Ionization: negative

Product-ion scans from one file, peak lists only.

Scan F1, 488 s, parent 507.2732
{"masses": [255.233,279.233,507.278], "heights": [40,67,999]}

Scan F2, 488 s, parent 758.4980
{"masses": [758.499], "heights": [999]}

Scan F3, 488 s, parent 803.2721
{"masses": [621.392,657.369,659.370,693.344,695.346,729.320,731.321,765.300,767.299,803.282], "heights": [70,224,140,232,247,168,343,132,713,999]}

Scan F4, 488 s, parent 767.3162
{"masses": [311.223,623.408,659.385,695.361,731.338,767.309], "heights": [33,178,488,489,961,999]}

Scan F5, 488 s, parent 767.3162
{"masses": [623.409,657.368,659.385,693.344,695.360,721.376,729.319,731.336,767.310], "heights": [131,52,418,63,513,43,51,933,999]}

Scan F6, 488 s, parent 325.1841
{"masses": [113.926,114.934,115.921,116.929,117.919,117.929,118.927,311.169,313.238,325.184], "heights": [41,49,894,999,25,116,30,19,14,22]}

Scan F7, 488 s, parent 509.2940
{"masses": [509.294], "heights": [999]}

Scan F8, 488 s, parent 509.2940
{"masses": [79.957,80.965,509.294], "heights": [29,511,999]}

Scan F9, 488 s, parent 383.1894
{"masses": [99.926,115.921,116.929,337.347,383.190], "heights": [625,373,999,60,954]}

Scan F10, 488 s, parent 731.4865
{"masses": [731.487], "heights": [999]}

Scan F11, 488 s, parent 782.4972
{"masses": [782.497], "heights": [999]}

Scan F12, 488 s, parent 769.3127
{"masses": [116.929,152.996,194.901,279.233,281.249,623.409,659.385,661.384,695.363,697.360], "heights": [147,202,719,999,220,213,440,324,170,240]}

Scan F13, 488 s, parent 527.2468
{"masses": [96.960,99.926,115.921,116.929,125.097,283.264,527.248], "heights": [119,544,999,662,112,60,447]}

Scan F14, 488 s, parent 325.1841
{"masses": [183.012,325.184], "heights": [808,999]}

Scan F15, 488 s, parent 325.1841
{"masses": [183.012,325.184], "heights": [439,999]}

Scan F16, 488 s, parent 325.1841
{"masses": [183.012,325.184], "heights": [758,999]}

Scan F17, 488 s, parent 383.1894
{"masses": [99.926,115.921,116.929,337.348,383.190], "heights": [618,369,999,73,875]}

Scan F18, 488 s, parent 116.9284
{"masses": [99.926,100.926,116.929], "heights": [165,8,999]}

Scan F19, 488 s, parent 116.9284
{"masses": [99.926,100.926,116.929], "heights": [163,11,999]}

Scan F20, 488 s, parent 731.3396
{"masses": [293.212,311.222,329.189,587.433,623.408,657.362,659.385,693.336,695.361,731.339], "heights": [17,50,21,32,233,23,548,18,933,999]}

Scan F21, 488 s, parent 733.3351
{"masses": [731.340,733.333], "heights": [869,999]}

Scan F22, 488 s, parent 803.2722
{"masses": [803.272], "heights": [999]}

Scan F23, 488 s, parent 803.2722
{"masses": [657.369,659.372,693.346,695.345,729.321,731.323,757.569,765.297,767.299,803.273], "heights": [207,142,221,249,151,334,121,126,732,999]}

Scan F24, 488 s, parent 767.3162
{"masses": [383.189,663.381,664.384,665.378,673.409,674.412,675.407,699.395,701.391,767.316], "heights": [888,779,318,487,999,354,343,292,324,547]}

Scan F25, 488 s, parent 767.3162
{"masses": [279.233,280.236,311.222,623.409,657.369,659.385,693.344,695.361,731.338,767.315], "heights": [144,72,34,166,35,470,30,458,828,999]}

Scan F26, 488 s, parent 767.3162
{"masses": [279.233,280.236,623.408,657.370,659.385,693.344,695.359,729.319,731.336,767.312], "heights": [112,68,161,53,469,68,581,43,999,958]}

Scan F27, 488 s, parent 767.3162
{"masses": [279.233,280.236,587.431,623.409,659.385,695.361,731.336,767.315], "heights": [379,231,73,159,412,420,537,999]}

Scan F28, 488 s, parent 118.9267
{"masses": [101.924,118.926], "heights": [143,999]}

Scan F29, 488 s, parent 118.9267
{"masses": [101.924,118.926], "heights": [136,999]}

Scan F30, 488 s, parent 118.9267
{"masses": [101.924,118.926], "heights": [136,999]}

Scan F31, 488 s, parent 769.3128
{"masses": [383.189,663.381,664.384,665.378,673.409,674.412,675.407,701.391,767.316,769.313], "heights": [888,779,318,487,999,354,343,324,547,968]}

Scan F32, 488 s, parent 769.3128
{"masses": [116.929,623.408,659.386,661.385,695.360,697.359,731.337,733.336,769.316], "heights": [153,255,397,270,244,368,255,999,978]}

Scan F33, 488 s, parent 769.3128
{"masses": [587.432,623.409,659.385,661.383,695.360,697.360,731.335,733.335,769.310], "heights": [141,321,319,245,173,265,147,577,999]}

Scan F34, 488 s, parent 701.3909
{"masses": [100.934,115.921,116.928,117.929,144.923,383.189,384.192,565.411,699.395,701.391], "heights": [183,942,999,117,215,245,60,125,81,90]}

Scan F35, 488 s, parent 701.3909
{"masses": [591.464,627.440,629.439,663.416,665.415,701.387], "heights": [256,308,205,230,527,999]}

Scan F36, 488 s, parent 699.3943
{"masses": [100.934,113.926,115.921,116.928,117.929,383.189,384.192,565.411,566.414,699.395], "heights": [183,49,942,999,117,245,60,125,50,81]}

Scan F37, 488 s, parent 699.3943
{"masses": [297.243,573.453,591.463,625.420,627.440,661.392,663.416,699.391], "heights": [29,34,184,36,425,45,721,999]}

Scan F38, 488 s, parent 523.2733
{"masses": [523.273], "heights": [999]}

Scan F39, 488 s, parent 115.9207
{"masses": [99.926,115.921], "heights": [182,999]}

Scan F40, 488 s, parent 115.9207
{"masses": [99.926,115.921], "heights": [193,999]}

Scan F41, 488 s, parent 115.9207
{"masses": [99.926,115.921], "heights": [184,999]}

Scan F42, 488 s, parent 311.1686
{"masses": [113.926,114.934,115.921,116.928,117.919,117.929,118.927,132.923,311.169], "heights": [49,51,960,999,25,114,30,44,22]}

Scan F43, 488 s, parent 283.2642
{"masses": [283.265], "heights": [999]}

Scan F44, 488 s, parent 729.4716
{"masses": [729.471], "heights": [999]}

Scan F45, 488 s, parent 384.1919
{"masses": [99.926,100.926,115.921,116.921,116.928,117.929,338.350,372.193,384.192], "heights": [71,44,51,22,118,68,13,13,999]}

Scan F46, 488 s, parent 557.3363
{"masses": [557.336], "heights": [999]}

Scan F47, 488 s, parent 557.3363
{"masses": [96.960,557.337], "heights": [180,999]}

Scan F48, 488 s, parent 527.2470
{"masses": [99.926,115.921,116.929,125.097,168.960,187.098,243.124,261.134,283.264,527.248], "heights": [115,352,232,178,26,85,56,67,170,999]}

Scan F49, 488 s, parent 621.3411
{"masses": [617.345,621.341], "heights": [98,999]}

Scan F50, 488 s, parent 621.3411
{"masses": [80.965,125.097,187.098,255.233,621.345], "heights": [102,205,257,78,999]}

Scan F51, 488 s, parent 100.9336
{"masses": [98.939,100.934], "heights": [45,999]}

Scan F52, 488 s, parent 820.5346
{"masses": [820.535], "heights": [999]}

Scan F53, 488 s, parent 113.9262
{"masses": [97.931,113.926], "heights": [183,999]}

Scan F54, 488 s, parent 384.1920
{"masses": [99.926,100.926,115.921,116.921,116.929,117.929,338.352,384.192], "heights": [91,49,57,28,132,79,14,999]}

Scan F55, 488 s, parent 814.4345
{"masses": [812.439,814.434], "heights": [52,999]}

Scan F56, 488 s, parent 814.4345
{"masses": [78.959,99.926,115.921,152.996,179.892,196.895,255.233,279.233,754.390,814.430], "heights": [999,303,172,137,246,378,240,156,158,421]}

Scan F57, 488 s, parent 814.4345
{"masses": [78.959,99.926,115.921,152.996,179.892,196.895,255.233,279.233,754.389,814.424], "heights": [999,257,150,169,206,352,273,176,161,382]}

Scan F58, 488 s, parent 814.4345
{"masses": [78.959,99.926,115.921,152.996,179.892,196.895,255.233,279.233,754.390,814.424], "heights": [999,218,131,115,223,316,188,149,128,480]}

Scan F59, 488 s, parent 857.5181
{"masses": [857.518], "heights": [999]}

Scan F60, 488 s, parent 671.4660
{"masses": [669.458,671.466], "heights": [27,999]}
